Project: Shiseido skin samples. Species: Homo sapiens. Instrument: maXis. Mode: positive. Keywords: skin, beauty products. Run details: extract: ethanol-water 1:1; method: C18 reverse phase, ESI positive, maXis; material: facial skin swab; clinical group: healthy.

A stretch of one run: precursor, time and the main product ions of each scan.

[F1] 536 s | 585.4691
221.190:2 268.955:2 283.219:2 291.830:1 293.174:1 310.324:1 316.160:1 365.297:2 366.864:2 401.018:1 477.722:2 516.744:1 528.390:1 553.478:2 565.756:1 566.502:1 567.427:1 581.816:2 583.414:1 583.450:2 583.509:2 583.763:1 585.471:100

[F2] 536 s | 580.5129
85.098:27 117.089:26 190.901:28 197.224:31 198.228:23 244.082:27 279.274:26 280.263:41 282.279:24 293.094:26 294.152:17 313.308:100 314.306:16 337.094:17 365.150:20 370.882:10 371.395:20 372.777:32 411.839:25 413.121:21 532.804:15 535.531:13 539.242:8 542.952:20 543.111:37 558.866:17 562.111:11 562.743:24 563.481:95 563.546:21 564.497:33 564.546:25 564.743:15 565.128:8 580.516:92

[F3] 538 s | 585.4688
84.055:1 122.125:1 177.165:1 250.865:1 251.154:1 316.855:1 333.201:1 344.772:1 362.176:2 371.803:1 385.304:2 390.774:1 393.257:1 399.212:1 401.772:1 419.163:1 453.726:1 510.392:1 533.359:2 537.535:1 539.001:1 539.751:1 544.999:1 549.401:1 550.494:1 565.500:1 581.458:1 582.506:1 583.451:2 583.482:3 585.472:100

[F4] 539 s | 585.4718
127.151:12 191.185:18 293.207:22 301.062:8 417.378:12 417.985:13 455.274:8 475.210:13 513.423:9 555.426:13 583.374:17 583.475:22 585.473:100

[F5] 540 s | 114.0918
114.071:19 114.091:100

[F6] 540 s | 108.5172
99.512:86 100.508:100

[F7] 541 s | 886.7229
113.094:12 127.110:19 131.100:12 163.135:13 203.096:11 203.164:19 204.159:11 247.240:11 273.152:16 273.185:12 275.228:16 282.076:10 313.174:12 347.199:12 353.269:11 399.211:10 419.330:13 422.721:11 427.196:18 469.066:10 505.023:9 563.451:14 584.641:22 588.893:13 601.377:10 620.535:9 627.540:11 635.593:10 752.479:18 838.514:11 843.987:11 855.866:14 869.706:19 875.481:10 883.604:10 886.716:100

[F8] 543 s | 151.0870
82.066:57 109.073:49 124.075:62 151.084:100

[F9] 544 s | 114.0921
113.103:8 114.060:8 114.091:100 114.122:3

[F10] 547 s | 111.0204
101.006:100

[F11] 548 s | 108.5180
108.055:100 108.079:39

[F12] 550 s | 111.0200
100.011:100
